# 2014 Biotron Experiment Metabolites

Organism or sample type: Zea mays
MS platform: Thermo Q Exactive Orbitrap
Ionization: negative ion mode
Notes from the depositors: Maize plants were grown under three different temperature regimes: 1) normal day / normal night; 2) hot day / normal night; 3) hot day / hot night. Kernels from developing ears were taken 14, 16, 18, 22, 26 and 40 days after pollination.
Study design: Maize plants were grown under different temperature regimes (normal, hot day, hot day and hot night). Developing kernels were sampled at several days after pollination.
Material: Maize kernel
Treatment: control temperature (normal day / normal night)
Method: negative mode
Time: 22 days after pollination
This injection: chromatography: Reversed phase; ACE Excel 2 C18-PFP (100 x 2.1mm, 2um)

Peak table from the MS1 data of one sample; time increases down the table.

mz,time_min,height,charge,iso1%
338.9298,0.66,1.9e5,1,32
312.9171,0.66,1.5e5,1,26
382.9347,0.66,1.1e5,1,27
102.9884,0.66,6.9e4,-,-
120.9548,0.66,6.8e4,-,-
312.9302,0.66,6.7e4,-,-
192.9392,0.66,6.6e4,-,-
202.9503,0.66,5.6e4,-,-
336.9154,0.66,4.7e4,-,-
201.9527,0.66,4.5e4,-,-
496.9160,0.66,3.9e4,-,-
398.9030,0.66,3.4e4,-,-
278.9080,0.66,3.2e4,-,-
322.9409,0.67,2.2e5,1,30
426.9321,0.67,2.1e5,1,43
157.9636,0.67,1.8e5,-,-
314.9466,0.67,1.4e5,1,27
476.9206,0.67,1.2e5,1,33
314.9336,0.67,1.1e5,1,27
540.9121,0.67,1.0e5,1,57
358.9227,0.67,8.8e4,-,-
312.9508,0.67,8.4e4,1,33
452.9108,0.67,8.2e4,-,-
202.9682,0.67,6.2e4,-,-
544.9072,0.67,5.6e4,-,-
352.8959,0.67,4.9e4,-,-
380.8903,0.67,4.3e4,-,-
155.9790,0.67,4.2e4,-,-
86.9933,0.67,4.0e4,-,-
420.8851,0.67,3.7e4,-,-
318.9428,0.67,3.6e4,-,-
382.9080,0.67,3.3e4,-,-
610.8963,0.67,3.3e4,-,-
302.8941,0.67,3.2e4,-,-
408.9329,0.67,3.7e5,1,33
454.9265,0.67,2.7e5,1,43
276.9535,0.67,2.0e5,-,-
360.9398,0.67,1.9e5,1,37
247.9596,0.67,1.8e5,-,-
248.9564,0.67,1.7e5,-,-
500.9188,0.67,1.6e5,1,50
278.9246,0.67,1.4e5,1,26
522.9140,0.67,1.4e5,1,46
384.9234,0.67,1.2e5,1,39
472.9247,0.67,1.1e5,-,-
474.9207,0.67,1.1e5,-,-
358.9441,0.67,8.6e4,-,-
473.9261,0.67,8.6e4,-,-
418.8883,0.67,8.0e4,-,-
316.8989,0.67,7.5e4,-,-
286.9174,0.67,7.0e4,-,-
236.9310,0.67,6.7e4,-,-
516.8955,0.67,6.6e4,-,-
390.9308,0.67,6.5e4,-,-
475.9217,0.67,5.9e4,-,-
458.9030,0.67,5.7e4,1,48
426.8823,0.67,5.0e4,-,-
129.9363,0.67,4.9e4,-,-
376.9093,0.67,4.8e4,-,-
196.9070,0.67,4.6e4,-,-
240.8968,0.67,4.5e4,-,-
359.9449,0.67,4.4e4,-,-
380.9260,0.67,3.7e4,-,-
238.9640,0.67,3.5e4,-,-
354.8918,0.67,3.4e4,-,-
497.9169,0.67,3.4e4,-,-
400.9008,0.67,3.3e4,-,-
151.9476,0.67,3.3e4,-,-
278.9151,0.67,3.1e4,-,-
520.8978,0.67,3.0e4,-,-
180.8618,0.68,4.0e5,-,-
136.8721,0.68,3.9e5,-,-
134.8752,0.68,3.8e5,-,-
304.9083,0.68,3.4e5,1,20
178.8651,0.68,3.2e5,-,-
131.9843,0.68,3.1e5,1,10
402.9150,0.68,2.8e5,1,30
312.9029,0.68,1.8e5,1,18
182.8594,0.68,1.5e5,-,-
302.8735,0.68,1.3e5,-,-
304.8706,0.68,1.1e5,-,-
284.9080,0.68,1.1e5,-,-
274.8791,0.68,8.9e4,-,-
138.8711,0.68,8.9e4,-,-
276.8759,0.68,8.6e4,-,-
286.9049,0.68,8.3e4,-,-
276.9131,0.68,7.7e4,-,-
303.9116,0.68,7.6e4,-,-
140.8681,0.68,7.5e4,-,-
306.8684,0.68,7.3e4,-,-
234.9347,0.68,7.3e4,-,-
173.9259,0.68,6.9e4,-,-
289.9488,0.68,6.6e4,-,-
380.9383,0.68,6.2e4,-,-
278.8739,0.68,5.7e4,-,-
266.9097,0.68,4.0e4,-,-
144.9040,0.68,3.6e5,-,-
146.9010,0.68,3.0e5,-,-
259.0779,0.68,2.7e5,1,15
154.9328,0.68,2.7e5,-,-
